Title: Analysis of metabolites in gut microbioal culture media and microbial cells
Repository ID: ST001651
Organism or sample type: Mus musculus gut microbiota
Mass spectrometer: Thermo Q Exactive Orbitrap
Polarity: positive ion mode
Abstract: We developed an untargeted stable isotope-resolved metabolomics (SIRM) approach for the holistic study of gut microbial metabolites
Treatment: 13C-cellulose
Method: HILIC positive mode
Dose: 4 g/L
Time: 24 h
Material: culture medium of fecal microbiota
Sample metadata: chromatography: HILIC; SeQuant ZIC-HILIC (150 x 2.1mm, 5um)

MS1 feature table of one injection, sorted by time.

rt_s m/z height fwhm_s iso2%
482 199.1076 1.3e6 19 -
482 242.1497 1.2e6 10 -
482 229.1007 1.1e6 14 -
482 169.0971 1.0e6 26 -
482 244.0926 1.0e6 26 -
482 364.1167 9.4e5 16 -
482 245.0956 9.1e5 13 -
482 228.1342 8.5e5 24 -
482 737.3926 8.5e5 19 -
482 212.1030 8.0e5 34 -
482 155.0814 7.9e5 31 -
482 188.0916 7.4e5 9 -
482 298.1504 6.6e5 16 -
482 105.0680 6.4e5 9 -
482 211.1440 6.3e5 43 -
482 333.1109 6.1e5 24 -
482 231.1338 5.9e5 27 -
482 198.0760 5.6e5 13 -
482 172.0967 5.3e5 26 -
482 356.6659 5.0e5 13 -
483 184.0604 3.8e6 10 -
483 107.0810 3.4e6 20 -
483 60.0565 2.1e6 44 -
483 320.0906 2.0e6 11 -
483 178.1177 1.8e6 30 -
483 320.1269 1.6e6 11 -
483 143.0815 1.6e6 17 -
483 161.0379 1.3e6 19 -
483 226.1183 1.2e6 56 -
483 103.0506 1.0e6 10 -
483 307.0955 8.9e5 20 -
483 428.2134 8.3e5 13 -
483 251.1135 7.9e5 19 -
483 286.1757 7.2e5 23 -
483 303.1118 6.7e5 10 -
483 245.1494 6.3e5 36 -
483 324.0024 5.9e5 11 -
483 391.9953 5.8e5 13 -
483 579.2898 5.7e5 11 -
483 128.0456 5.4e5 19 -
483 158.0812 5.1e5 26 -
483 160.0603 4.8e5 9 -
485 177.0869 4.2e6 14 -
485 286.1141 2.5e6 16 -
485 284.1349 2.0e6 13 -
485 291.1004 1.8e6 14 -
485 243.1085 1.5e6 24 -
485 264.1074 1.3e6 30 -
485 279.1007 1.2e6 11 -
485 133.0318 1.2e6 14 -
485 319.0954 1.2e6 11 -
485 101.0601 1.1e6 21 -
485 325.1500 9.6e5 20 -
485 288.0388 7.6e5 11 -
485 108.0844 7.4e5 19 -
485 158.1651 7.0e5 73 -
485 472.2395 6.1e5 26 -
485 204.1230 5.4e5 23 -
485 188.1755 5.0e5 19 -
486 254.0881 5.4e6 11 -
486 162.0760 5.2e6 14 -
486 254.0513 4.5e6 13 9
486 234.0793 4.3e6 13 -
486 231.0909 3.2e6 16 -
486 60.0727 2.0e6 20 -
486 236.0860 1.8e6 11 -
486 346.0441 1.8e6 13 -
486 360.1947 1.8e6 16 -
486 256.0578 1.8e6 13 -
486 334.1060 1.4e6 13 -
486 264.9629 1.2e6 10 -
486 129.1024 1.0e6 23 -
486 230.9889 9.2e5 14 -
486 286.1030 7.7e5 23 -
486 61.0761 7.6e5 19 -
486 522.2298 7.3e5 14 -
486 337.1502 7.3e5 17 -
486 131.0816 6.3e5 10 -
486 335.1445 5.9e5 11 -
486 431.2130 5.4e5 16 -
488 242.9812 5.4e6 14 15
488 152.9497 2.1e6 14 -
488 280.1390 1.8e6 13 -
488 148.0426 1.7e6 13 -
488 346.1060 1.4e6 14 -
488 124.9549 1.1e6 13 -
488 358.1603 8.9e5 11 -
488 495.0668 7.9e5 16 -
488 238.0923 7.3e5 11 -
488 168.0325 6.1e5 13 -
488 114.0827 6.0e5 24 -
488 68.3638 5.7e5 7 -
488 181.0970 5.2e5 20 -
489 117.0660 2.1e6 9 -
489 308.1437 1.6e6 13 -
489 226.9664 9.3e5 13 -
489 146.0543 7.7e5 17 -
489 199.1804 6.4e5 21 -
491 276.1186 1.3e6 9 -
491 533.2917 9.6e5 17 -
